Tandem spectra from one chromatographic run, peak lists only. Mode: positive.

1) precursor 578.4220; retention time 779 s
<MZ>578.426 495.308 345.159 301.069 519.382 220.079 313.268 376.784 98.091 207.093 322.172 496.180 157.084 494.256 551.355</MZ>
<h>999 93 77 74 72 61 56 56 53 53 53 53 48 48 48</h>

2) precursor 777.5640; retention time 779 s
<MZ>777.570 480.918 321.215 140.071 749.356 407.281 761.258 496.794 518.337 577.595 720.360 741.575 328.249 581.387 742.981 147.140 209.116 439.737 634.411 723.247 747.985</MZ>
<h>999 47 17 14 14 12 12 9 9 9 9 8 8 8 8 7 7 7 7 7 7</h>

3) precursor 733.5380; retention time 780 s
<MZ>733.538 193.091 382.764 131.072 661.438 255.942 376.678 459.299 548.322 692.492 361.221 443.268 184.069 189.116 494.020 598.974 644.448 673.983</MZ>
<h>999 56 52 46 43 39 37 37 37 37 35 29 28 28 28 28 28 28</h>

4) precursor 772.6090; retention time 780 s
<MZ>772.608 133.087 89.059 503.302 85.107 161.120 89.064 425.297 711.568 755.567 755.595 385.368 89.054 397.241 727.480 211.242 177.110 281.846 619.679 85.030 353.212 733.076 674.469 756.586 87.054 131.068 159.131 585.259</MZ>
<h>999 309 220 210 184 168 163 163 152 124 120 117 113 112 107 104 101 96 96 83 83 83 77 72 69 67 67 67</h>

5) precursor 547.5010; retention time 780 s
<MZ>210.184 210.195 227.211 211.188 530.505 326.183 530.486 191.187 531.489 211.208</MZ>
<h>999 418 267 227 81 51 47 46 45 44</h>

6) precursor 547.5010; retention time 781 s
<MZ>210.188 227.211 211.186 530.489 228.217</MZ>
<h>999 151 125 54 42</h>

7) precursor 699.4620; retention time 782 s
<MZ>699.456 682.444 217.085 416.840 59.050 292.235 544.327 672.420 518.949 435.111 355.169 388.885 133.087 505.343 543.898 615.396 275.011 444.195 510.952 682.654</MZ>
<h>999 76 72 68 56 56 54 54 50 48 46 42 40 40 40 40 38 38 36 36</h>

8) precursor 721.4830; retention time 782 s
<MZ>721.486 676.085 389.255 640.961 680.448 442.268 603.320 175.145 283.170 675.446</MZ>
<h>999 65 55 50 36 33 32 28 26 25</h>

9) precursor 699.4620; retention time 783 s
<MZ>699.459 637.444 617.970 544.298 584.209 299.061 653.499 672.316 259.095 301.700 173.131 254.831 363.175 656.470 660.292</MZ>
<h>999 64 58 52 50 46 43 43 41 41 39 39 39 35 35</h>

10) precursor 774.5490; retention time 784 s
<MZ>774.560 569.044 281.057 586.477 731.428 685.504 354.191 360.247 247.150 691.345</MZ>
<h>999 115 66 64 64 61 54 51 46 46</h>

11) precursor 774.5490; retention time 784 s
<MZ>774.553 730.975 250.252 745.978 273.072 307.264 591.363 767.000 219.164 408.681 497.382 658.351 537.328 540.830 572.445 604.317</MZ>
<h>999 49 43 42 40 32 30 30 25 25 25 25 23 23 23 23</h>

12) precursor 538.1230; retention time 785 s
<MZ>281.053 223.064 282.059 415.048 282.044 207.044 400.990 416.046 207.028 147.062 226.011 498.290 400.979 261.111 360.217 195.194</MZ>
<h>999 808 223 210 176 172 133 94 91 71 68 64 60 50 47 43</h>

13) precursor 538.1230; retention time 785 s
<MZ>281.046 223.065 282.045 503.111 224.063 282.058 503.124 257.237 520.398 384.234 347.334 95.086 282.299 306.204 281.297 221.135 207.021 394.087 439.411 497.297 147.064 181.061 309.048 310.150 493.240 207.034 262.086 283.054</MZ>
<h>999 758 279 241 156 135 135 115 104 86 83 76 76 70 65 62 60 55 52 52 49 49 49 49 49 47 47 47</h>

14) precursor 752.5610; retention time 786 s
<MZ>252.200 564.475 496.327 713.004 396.248 227.134 582.482 497.323 152.111 734.559 496.354 735.556 152.101 565.473 253.196 612.461 685.145 320.740 454.825 465.149 515.342 396.239 464.379 347.264 241.148 484.329 240.232 397.234</MZ>
<h>999 622 276 261 208 160 152 143 140 131 118 118 115 115 109 109 106 91 91 82 82 80 76 67 64 64 61 61</h>

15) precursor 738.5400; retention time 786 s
<MZ>738.543 479.171 598.521 569.327 655.183 322.281 693.322 439.130 536.487 654.064 691.483 568.915 235.169 276.190 508.902 724.526 339.093 533.291 722.668</MZ>
<h>999 56 36 32 30 28 27 22 22 22 22 21 20 20 20 20 19 19 19</h>

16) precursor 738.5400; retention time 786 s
<MZ>738.548 552.294 619.475 458.038 461.342 692.381 537.315 656.834 255.166 528.653 435.258 367.257 409.222 725.180 732.320 428.306 698.273 722.449 125.130 277.228 454.822 273.085 429.054 623.512 681.265</MZ>
<h>999 42 38 33 29 26 22 21 20 20 19 18 18 17 17 16 16 16 15 15 15 14 14 14 14</h>

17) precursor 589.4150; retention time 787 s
<MZ>507.318 280.245 462.914 573.276 381.203 177.115 193.029 458.853 492.469 542.332</MZ>
<h>999 878 848 636 606 576 545 545 545 545</h>

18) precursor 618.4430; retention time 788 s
<MZ>618.443 546.859 583.489 577.262 207.132 394.302 305.111 475.289 337.064 543.224 573.343 602.396 499.018 535.320 487.304 149.137 291.180 307.188 517.384 376.155 457.268 516.232 573.274</MZ>
<h>999 338 338 282 269 255 248 234 227 207 193 186 152 152 145 138 138 131 131 124 124 124 124</h>

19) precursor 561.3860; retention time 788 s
<MZ>181.123 477.400 460.350 504.359 334.901 335.141 323.084 147.059 268.961</MZ>
<h>999 615 538 538 512 512 487 461 461</h>

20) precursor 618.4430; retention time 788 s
<MZ>618.438 578.352 471.351 238.171 577.421 601.083 246.108 578.427 98.986 193.087 375.228 438.457 577.291 550.454 340.919</MZ>
<h>999 849 762 718 718 653 609 609 588 479 457 435 435 414 392</h>

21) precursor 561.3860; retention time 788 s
<MZ>561.381 543.460 326.298 289.192 517.245 295.203 351.172 488.216 516.263 476.299 269.248 437.802 405.215 430.245 218.064 471.258 480.351 520.267 545.368 533.319 463.292 525.269 127.114 305.017 439.798</MZ>
<h>999 622 600 578 533 378 367 355 311 300 278 278 255 255 244 233 233 233 233 222 211 211 200 200 200</h>

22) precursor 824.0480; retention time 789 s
<MZ>824.050 788.560 637.523 229.111 471.683 678.905 407.234 502.856 738.549 393.228 598.240 779.464 784.982 117.051 458.205 219.177 339.209 777.483</MZ>
<h>999 130 94 86 80 80 71 71 71 65 62 62 62 59 59 53 53 53</h>

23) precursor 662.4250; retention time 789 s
<MZ>662.429 495.274 433.292 343.067 657.432 343.227 473.273 333.097 443.325 461.162 528.417 115.071 551.320 635.373</MZ>
<h>999 189 158 103 96 86 76 69 69 69 69 62 62 62</h>

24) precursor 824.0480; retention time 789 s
<MZ>824.058 187.135 729.587 232.069 333.103 255.938 759.285 422.394 460.952 788.002 313.207 442.330 702.996 442.093 550.462 629.426 697.758 778.484</MZ>
<h>999 77 59 55 54 46 46 43 41 38 36 36 36 34 32 32 32 32</h>

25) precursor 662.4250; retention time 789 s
<MZ>614.485 607.388 409.241 607.407 662.416 622.446 135.120 626.547 310.004 465.440 131.081 476.303 617.113 604.315 283.270 536.979 585.450 177.150 243.057 302.082</MZ>
<h>999 888 675 623 623 597 493 363 311 311 285 285 285 272 260 260 246 233 233 233</h>

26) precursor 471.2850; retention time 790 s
<MZ>388.900 181.089 226.041 430.385 461.543 171.117 397.195 367.164 429.351</MZ>
<h>999 774 661 403 403 354 322 306 290</h>

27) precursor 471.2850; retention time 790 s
<MZ>471.278 427.270 217.107 149.114 315.157 157.026 387.243</MZ>
<h>999 430 341 231 231 220 198</h>

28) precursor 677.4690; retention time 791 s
<MZ>657.337 305.982 391.227 246.145 567.070 591.464 175.057 87.043 271.175 531.447</MZ>
<h>999 545 545 500 477 454 431 409 409 409</h>

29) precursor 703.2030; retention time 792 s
<MZ>355.069 356.072 372.112 357.072 223.066 430.084 372.097 373.109 281.052 429.091 341.026 224.075 445.121 371.098 563.500 268.009 267.001 341.014 430.110 446.124 224.064 431.087 297.100 371.126 298.077 267.996 342.024 207.037</MZ>
<h>999 707 546 507 457 452 373 329 258 235 194 180 166 150 135 132 130 123 116 116 114 111 109 109 107 99 92 83</h>

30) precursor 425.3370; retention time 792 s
<MZ>165.094 219.143 111.123 331.196 171.007 288.271 385.193 225.122 123.084 329.156 133.082 332.191 284.297 408.377 109.099 193.070</MZ>
<h>999 625 562 537 512 437 387 375 350 300 262 250 237 237 225 225</h>

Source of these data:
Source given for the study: cover crops
Preparation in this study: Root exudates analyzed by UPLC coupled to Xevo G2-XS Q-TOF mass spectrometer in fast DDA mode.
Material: root exudate
Title: CoverCrop RootExudates LCMS/MS DDA
Keywords: cover crops
